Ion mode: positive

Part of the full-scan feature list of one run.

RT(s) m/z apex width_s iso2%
182 261.133 1.9e1 4 -
182 112.961 1.5e1 6 -
184 110.017 9.9e0 11 -
186 241.890 1.3e1 6 -
186 142.970 9.8e0 4 -
187 259.048 1.6e1 3 -
187 100.510 9.1e0 7 -
187 229.156 3.4e1 8 -
188 112.958 1.6e1 10 -
190 700.163 3.5e1 2 -
190 154.998 1.7e1 2 -
191 186.959 3.5e1 8 -
191 114.972 1.3e1 8 -
191 117.937 1.0e1 8 -
194 146.056 2.6e1 4 -
194 145.929 1.3e1 6 -
194 182.978 1.3e1 4 -
194 249.075 2.5e1 2 -
195 112.963 1.3e1 4 -
195 171.997 1.2e1 14 -
195 139.028 1.0e1 7 -
195 166.089 9.1e0 5 -
196 307.168 4.4e1 4 -
196 169.980 1.4e1 7 -
197 141.961 5.1e1 31 -
197 727.206 3.7e1 3 -
197 743.216 1.4e1 3 -
198 145.933 1.7e1 4 -
199 100.507 9.1e0 8 -
200 112.017 1.7e1 4 -
200 115.966 1.7e1 11 -
201 143.967 1.1e1 5 -
202 186.959 3.7e1 16 -
202 112.960 1.2e1 7 -
202 117.965 9.1e0 4 -
203 563.138 1.4e1 4 -
203 110.018 1.1e1 9 -
203 581.154 3.6e1 4 -
203 115.964 1.8e1 3 -
203 582.146 1.0e1 4 -
203 100.506 9.1e0 8 -
204 599.171 3.8e1 5 -
204 154.992 1.0e1 4 -
205 145.934 1.3e1 6 -
206 110.022 1.2e1 4 -
206 117.935 9.5e0 9 -
207 147.048 1.6e1 4 -
207 395.145 1.1e1 3 -
208 112.963 1.3e1 5 -
209 182.978 1.7e1 5 -
209 158.005 1.4e1 13 -
209 787.225 3.3e1 3 -
209 139.986 1.3e1 5 -
210 115.966 1.7e1 7 -
210 156.969 1.0e1 3 -
211 114.969 2.1e1 11 -
211 612.162 1.7e1 3 -
211 158.008 1.2e1 4 -
213 111.983 1.7e1 7 -
213 169.985 1.1e1 5 -
214 117.092 1.1e1 2 -
214 112.021 1.0e1 4 -
216 436.173 4.4e1 5 -
217 327.200 1.4e1 3 -
217 608.109 5.0e1 2 -
217 680.069 3.7e1 3 -
217 1183.276 2.6e1 3 -
217 645.122 1.3e1 3 -
218 1214.214 4.2e1 2 -
218 338.545 2.5e1 4 -
218 683.083 1.9e1 3 -
218 694.075 1.8e1 4 -
218 605.137 1.7e1 3 -
219 438.193 3.4e1 4 -
220 295.166 2.0e1 3 -
221 450.123 1.5e1 4 -
221 145.934 1.2e1 4 -
221 391.105 2.2e1 4 -
221 241.877 1.0e1 3 -
222 444.215 1.3e1 4 -
222 117.937 1.1e1 11 -
223 111.985 1.7e1 5 -
223 100.512 1.1e1 4 -
224 743.209 4.2e1 3 -
224 111.022 3.0e1 10 -
224 169.976 1.3e1 4 -
224 171.994 1.0e1 8 -
224 243.051 3.5e1 2 -
224 158.006 1.1e1 5 -
225 114.972 1.1e1 3 -
226 186.960 3.3e1 11 -
227 141.963 4.5e1 10 -
227 245.190 2.3e1 2 -
228 408.174 2.0e1 4 -
228 143.960 1.2e1 15 -
228 407.174 1.7e1 10 -
228 610.102 1.4e1 3 -
229 683.077 3.3e1 4 -
229 1193.298 3.0e1 3 -
229 1212.205 2.0e1 3 -
